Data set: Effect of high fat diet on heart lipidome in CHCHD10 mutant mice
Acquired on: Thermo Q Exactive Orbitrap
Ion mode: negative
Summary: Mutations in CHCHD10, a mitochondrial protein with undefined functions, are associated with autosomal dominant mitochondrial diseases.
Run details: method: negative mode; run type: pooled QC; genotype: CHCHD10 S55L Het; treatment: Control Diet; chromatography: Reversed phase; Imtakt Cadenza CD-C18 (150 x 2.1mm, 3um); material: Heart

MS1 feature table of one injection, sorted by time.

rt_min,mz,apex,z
18.06,887.4744,6.6e5,-
18.06,1019.6696,3.8e5,-
18.07,1574.1147,9.6e5,1
18.07,948.5844,7.0e5,-
18.07,1543.1451,6.4e5,1
18.07,798.5430,5.0e5,-
18.07,1585.1313,4.8e5,-
18.07,1530.0531,4.5e5,-
18.07,734.5121,3.7e5,-
18.07,1008.5482,2.9e5,-
18.07,219.7758,1.3e5,-
18.07,690.0036,1.1e5,-
18.10,832.5119,6.9e5,1
18.10,743.5333,5.9e5,-
18.10,691.9998,5.5e5,-
18.10,1540.0685,4.4e5,1
18.10,1532.0672,3.8e5,1
18.10,842.5306,3.1e5,-
18.12,293.1755,4.4e5,-
18.12,1366.9756,2.8e5,-
18.12,1506.0567,2.3e5,1
18.12,977.6227,2.1e5,-
18.12,271.0454,2.1e5,-
18.12,1523.0654,1.6e5,-
18.12,851.5622,1.5e5,-
18.15,862.5970,9.2e5,-
18.15,858.5267,8.0e5,1
18.15,311.1682,3.3e5,-
18.15,814.5001,1.9e5,-
18.15,1266.9834,1.5e5,-
18.17,1556.1034,9.1e5,1
18.17,231.9311,3.6e5,-
18.17,473.2818,1.5e5,-
18.20,699.4965,1.0e6,1
18.20,909.5973,7.5e5,1
18.20,1514.0550,6.4e5,1
18.20,702.5079,6.1e5,1
18.20,1490.0555,6.0e5,1
18.20,1464.0385,5.0e5,1
18.20,634.8813,1.4e5,-
18.22,866.5900,1.0e6,1
18.22,672.4972,7.6e5,-
18.22,729.5265,5.6e5,-
18.22,785.5073,4.4e5,-
18.22,723.5822,4.3e5,-
18.22,852.4706,2.5e5,-
18.22,860.5374,1.9e5,-
18.25,1572.1208,5.2e5,1
18.25,1524.0964,5.1e5,1
18.25,1506.0860,3.4e5,1
18.25,935.6128,2.7e5,-
18.27,816.5174,8.7e5,1
18.27,1498.0643,8.2e5,1
18.27,1237.7786,5.9e5,1
18.27,675.4965,3.3e5,-
18.27,1279.8245,2.1e5,-
18.27,379.2680,9.1e4,-
18.27,303.2324,8.6e4,-
18.30,901.5804,9.2e5,-
18.30,1500.0919,4.9e5,1
18.30,1515.1317,2.7e5,-
18.32,945.6542,4.7e5,-
18.32,225.0399,2.5e5,-
18.35,1532.1043,7.4e5,1
18.35,715.5717,6.9e5,-
18.35,1253.0525,6.4e5,1
18.35,803.9875,4.8e5,-
18.35,201.3972,4.8e5,-
18.35,765.5665,4.6e5,-
18.35,934.5350,4.5e5,-
18.37,1534.1173,9.9e5,-
18.37,716.5744,5.5e5,-
18.37,1554.1286,3.6e5,-
18.39,701.5122,7.5e5,-
18.39,207.2570,2.4e5,-
18.42,568.4934,6.7e5,-
18.42,855.2548,6.4e5,-
18.45,213.9012,5.2e5,-
18.47,995.6700,5.1e5,1
18.50,754.5387,9.1e5,1
18.50,1247.7981,4.5e5,1
18.52,827.6284,5.0e5,-
18.52,814.5962,4.9e5,-
18.52,1131.7294,4.2e5,-
18.52,769.5479,3.1e5,-
18.52,1540.0697,2.9e5,-
18.52,886.5535,1.9e5,-
18.55,853.5345,8.0e5,-
18.55,850.5602,7.6e5,-
18.55,968.4206,6.2e5,1
18.55,790.9519,5.1e5,-
18.57,1558.0816,9.8e5,1
18.57,890.4659,9.0e5,1
18.57,966.4217,4.2e5,-
18.60,791.1134,8.8e5,1
18.60,1516.0726,7.8e5,1
18.60,920.4967,5.6e5,-
18.62,1484.1041,4.3e5,-
18.65,1099.2720,6.5e5,-
18.65,1102.2735,3.3e5,-
18.65,202.5512,2.7e5,-
18.67,1575.1401,1.0e6,-
18.67,1510.1181,7.6e5,1
18.70,859.6170,5.8e5,-
18.70,208.1520,1.6e5,-
18.72,831.7006,9.4e5,-
18.72,207.9010,9.2e5,-
18.72,971.6677,7.9e5,1
18.72,831.4659,5.5e5,-
18.75,1590.1667,9.7e5,-
18.75,1574.1357,9.2e5,-
18.75,874.5808,8.8e5,1
18.75,1561.1384,7.7e5,1
18.75,207.7758,3.0e5,-
18.75,207.5273,1.8e5,-
18.77,1592.1748,7.8e5,-
18.77,914.5540,4.9e5,-
18.77,737.5336,4.5e5,-
18.77,873.6008,3.8e5,-
18.80,1277.8111,9.6e5,1
18.82,762.5461,9.8e5,1
18.85,1560.1337,8.0e5,-
18.85,920.6003,6.1e5,1
18.85,816.5165,6.0e5,1
18.85,1499.0678,4.4e5,-
18.85,853.6456,4.2e5,-
18.85,765.5291,3.0e5,-
18.85,233.1541,1.6e5,-
18.87,887.5637,8.7e5,1
18.87,1466.0569,4.5e5,-
18.87,840.5735,3.5e5,-
18.90,784.5112,7.5e5,-
18.90,780.5513,5.6e5,-
18.90,1492.0742,4.4e5,1
18.90,852.5745,2.2e5,-
18.93,1542.0848,1.0e6,1
18.93,1526.1141,7.2e5,1
18.95,829.5346,8.9e5,-
18.95,864.5140,3.3e5,-
18.95,216.2169,2.2e5,-
18.95,215.4680,8.8e4,-
18.97,877.5811,6.0e5,-
18.97,1556.0642,5.4e5,1
18.97,216.2118,2.2e5,-
18.97,215.4638,1.1e5,-
19.00,870.5765,6.5e5,1
19.00,954.6252,6.3e5,-
19.00,850.5013,4.8e5,-
19.00,948.5944,3.6e5,-
19.02,766.4246,6.6e5,-
19.02,896.4966,4.3e5,-
19.02,303.2324,3.7e5,-
19.05,848.5815,7.8e5,1
19.05,767.1027,7.2e5,1
19.07,1540.1300,7.0e5,1
19.07,803.5748,3.3e5,-
19.07,214.1546,3.0e5,-
19.07,860.5441,2.7e5,-
19.07,888.5694,2.5e5,-
19.07,760.5305,1.6e5,-
19.07,214.4054,8.1e4,-
19.10,796.5870,8.3e5,1
19.10,873.5984,7.5e5,1
19.10,772.5936,5.0e5,-
19.12,728.5578,1.8e5,-
19.15,846.6155,7.4e5,1
19.15,1584.9343,7.4e5,1
19.15,771.5721,5.3e5,-
19.15,1566.1479,4.8e5,1
19.15,756.5528,3.7e5,-
19.15,841.6447,3.2e5,-
19.15,1366.9780,2.0e5,-
19.15,576.5420,1.7e5,-
19.18,864.5751,7.7e5,-
19.18,1517.1388,4.8e5,-
19.18,894.6205,4.7e5,-
19.18,1266.9805,2.4e5,-
19.18,741.5259,2.3e5,-
19.20,1508.0640,5.6e5,1
19.20,872.4971,5.1e5,1
19.20,741.9952,5.0e5,-
19.20,826.4996,4.0e5,-
19.23,536.5033,7.1e5,1
19.23,742.0191,6.5e5,-
19.23,885.5479,4.8e5,-
19.23,1558.9184,4.5e5,1
19.23,1586.1484,4.4e5,1
19.23,842.4660,3.9e5,-
19.23,567.5096,3.2e5,-
19.23,929.4756,2.6e5,-
19.23,279.2324,1.4e5,-
19.23,235.8679,1.3e5,-
19.25,1548.0980,6.8e5,1
19.25,743.0674,5.9e5,1
19.25,1545.1023,5.8e5,-
19.25,1462.1223,5.3e5,1
19.25,774.4492,4.7e5,-
19.25,575.5382,3.9e5,-
19.25,634.8807,3.1e5,-
19.25,235.8732,1.4e5,-
19.28,1542.0774,9.7e5,1
19.28,840.5754,9.4e5,1
19.28,1312.0541,7.0e5,1
19.28,961.6269,6.7e5,1
19.28,650.4982,6.5e5,1
19.28,762.5431,5.8e5,-
19.28,1560.1301,5.0e5,1
19.28,837.5387,4.5e5,-
19.28,1541.0719,2.8e5,-
19.28,827.5089,2.7e5,-
19.30,712.5283,9.0e5,-
19.30,818.5320,6.6e5,1
19.30,1502.1021,5.6e5,1
19.30,695.9936,1.6e5,-
19.30,297.1525,1.2e5,-
19.33,813.5380,2.7e5,-
19.33,1133.7015,1.8e5,-
19.35,816.6105,9.7e5,1
19.35,814.5948,7.2e5,-
19.35,779.5628,5.1e5,-
19.35,1588.1557,3.0e5,-
19.35,1574.1478,2.7e5,1
19.35,723.5145,1.8e5,-
19.38,866.6290,6.2e5,1
19.38,912.5928,4.0e5,1
19.38,898.5797,3.5e5,-
19.38,1237.8091,2.6e5,-
19.38,835.5820,2.5e5,-
19.38,676.5124,1.9e5,-
19.38,630.5144,1.6e5,-
19.38,698.5124,1.6e5,-
19.40,598.4973,7.6e5,-
19.40,866.5881,7.0e5,1
19.40,1209.7348,6.3e5,1
19.40,872.5954,5.2e5,-
19.40,950.6078,4.9e5,1
19.40,899.6144,3.6e5,-
19.40,846.5756,3.6e5,-
19.40,834.5768,2.6e5,-
19.40,562.5198,2.1e5,1
19.40,772.5280,1.6e5,-
19.43,1568.0991,9.5e5,1
19.43,1592.1638,6.2e5,1
19.43,873.5981,5.3e5,1
19.43,1584.0986,2.9e5,-
19.43,1366.9753,2.8e5,-
19.43,848.5806,2.4e5,-
19.43,888.5706,1.6e5,-
19.45,792.6159,8.3e5,1
19.45,1578.1459,8.0e5,1
19.45,1175.2910,6.3e5,1
19.45,792.4564,6.2e5,-
19.45,1173.2891,4.6e5,1
19.45,924.5950,4.2e5,1
19.45,922.5115,3.6e5,-
19.45,839.5587,1.9e5,-
19.45,917.6064,1.7e5,-
19.48,1560.0980,9.2e5,1
19.48,855.5504,5.6e5,-
19.48,802.5744,4.3e5,-
19.48,892.4820,3.3e5,-
19.48,979.4871,1.9e5,-
19.51,979.6372,7.4e5,1
19.51,876.5166,3.5e5,1
19.51,1281.8404,2.6e5,1
19.51,701.5102,2.5e5,-
19.51,852.5145,2.2e5,-
19.51,271.0456,1.7e5,-
19.53,1538.1043,9.7e5,1
19.53,311.1683,4.0e5,-
19.53,1585.1009,3.9e5,-
19.53,955.6378,3.5e5,-
19.53,1552.1238,3.2e5,-
19.53,1513.1045,2.8e5,-
19.53,886.5524,2.6e5,-
19.53,831.5541,2.3e5,-
19.53,923.5141,2.0e5,-
19.53,910.6450,2.0e5,-
19.56,865.5793,7.2e5,-
19.56,231.9313,4.0e5,-
19.56,768.6131,2.3e5,-
19.56,828.5753,2.2e5,-
19.56,664.3087,1.8e5,-
19.56,225.0400,1.3e5,-
19.58,816.6110,9.0e5,1
19.58,1544.1022,8.9e5,1
19.58,1494.0896,6.2e5,1
19.58,864.6122,4.4e5,1
19.58,890.5909,2.9e5,-
19.58,747.5163,2.0e5,-
19.58,1550.1174,1.9e5,-
19.58,1237.7557,1.6e5,-
19.60,1207.7150,3.6e5,1
19.60,1471.0922,2.9e5,-
19.60,848.5448,2.8e5,-
19.60,736.5708,2.3e5,-
19.60,1575.1202,2.1e5,-
19.63,962.6789,8.8e5,1
19.63,1502.0945,7.7e5,1
19.63,1452.0781,5.0e5,-
19.63,746.5492,4.5e5,-
19.63,1528.1139,3.9e5,1
19.63,738.5438,3.1e5,-
19.63,797.5680,2.9e5,-
19.63,813.5394,2.5e5,-
19.63,1519.0918,2.1e5,-
19.63,926.6085,1.8e5,-
19.63,236.1047,1.4e5,-
19.66,1556.1585,8.3e5,1
19.66,1512.1389,7.1e5,1
19.66,1581.1651,6.9e5,-
19.66,1381.8570,6.2e5,1
19.66,874.5767,4.9e5,1
19.66,1568.1658,4.8e5,1
19.66,1478.0931,3.1e5,-
19.66,1463.1254,3.0e5,-
19.68,1531.1473,5.4e5,1
19.71,916.5692,3.5e5,-
19.71,208.2796,2.0e5,-
19.71,208.6559,8.2e4,-
19.73,973.6878,6.8e5,1
19.73,831.9716,5.7e5,2
19.73,208.4050,5.0e5,-
19.73,963.5691,2.9e5,-
19.73,746.5745,2.2e5,-
19.76,962.5669,2.8e5,-
19.76,1563.1508,2.6e5,-
19.78,871.6192,9.5e5,1
19.78,1530.1467,7.8e5,-
19.78,1235.7479,6.0e5,1
19.78,676.5290,5.1e5,-
19.78,917.5732,2.9e5,-
19.78,946.5825,1.7e5,-
19.78,200.9097,9.0e4,-
19.80,793.5990,7.6e5,-
19.80,1355.8412,6.1e5,1
19.80,1491.1494,3.8e5,-
19.80,1562.2587,3.7e5,1
19.80,867.6298,2.0e5,-
19.83,821.6195,3.7e5,-
19.83,1544.1623,3.2e5,1
19.86,1553.1991,4.2e5,1
19.86,1590.1454,2.8e5,-
19.86,1511.1879,1.8e5,1
19.88,862.5572,9.0e5,1
19.88,1515.1568,5.2e5,1
19.88,820.6184,4.3e5,-
19.88,1579.2168,3.8e5,1
19.88,923.6456,3.4e5,1
19.88,1567.1890,3.1e5,-
19.88,858.5361,3.0e5,1
19.91,842.6284,7.5e5,1
19.91,866.5906,7.0e5,1
19.91,1237.7605,5.8e5,1
19.91,769.6190,4.5e5,1
19.91,1522.1215,3.5e5,1
19.91,913.6315,2.8e5,-
19.91,1496.1053,2.8e5,1
19.91,1214.7598,2.5e5,-
19.91,698.5102,1.5e5,-
19.91,879.5950,1.5e5,-
19.91,747.5163,8.4e4,-
19.93,836.5427,5.7e5,1
19.93,819.6147,4.6e5,-
19.93,613.5153,3.2e5,1
19.93,1263.0704,3.1e5,1
19.93,798.6000,3.0e5,-
19.93,810.5268,2.3e5,-
19.93,886.5568,2.1e5,-
19.93,982.6570,1.6e5,-
19.93,929.6222,1.6e5,-
19.96,722.6050,7.5e5,1
19.96,535.5191,4.7e5,1
19.96,868.6431,3.3e5,1
19.96,860.5424,2.0e5,-
19.96,942.5845,1.9e5,1
19.96,845.6089,1.8e5,-
19.96,828.5759,1.3e5,-
19.96,586.4955,1.2e5,-
19.98,848.5945,7.8e5,-
19.98,897.6331,6.8e5,1
19.98,799.6033,3.0e5,-
19.98,628.5519,2.4e5,1
19.98,663.4326,1.6e5,-
19.98,681.5207,1.4e5,-
19.98,764.5238,1.3e5,-
19.98,861.7131,1.2e5,-
19.98,898.5800,1.2e5,-
19.98,581.8884,1.1e5,-
20.01,875.6126,8.8e5,1
20.01,896.6384,5.8e5,-
20.01,722.5499,3.4e5,1
20.01,625.5522,1.9e5,-
20.01,999.7008,1.9e5,-
20.01,858.5536,1.8e5,-
20.01,811.5294,1.3e5,-
20.01,888.5691,1.3e5,-
20.01,645.5411,1.1e5,-
20.01,847.5817,1.0e5,-
20.03,825.6051,8.5e5,1
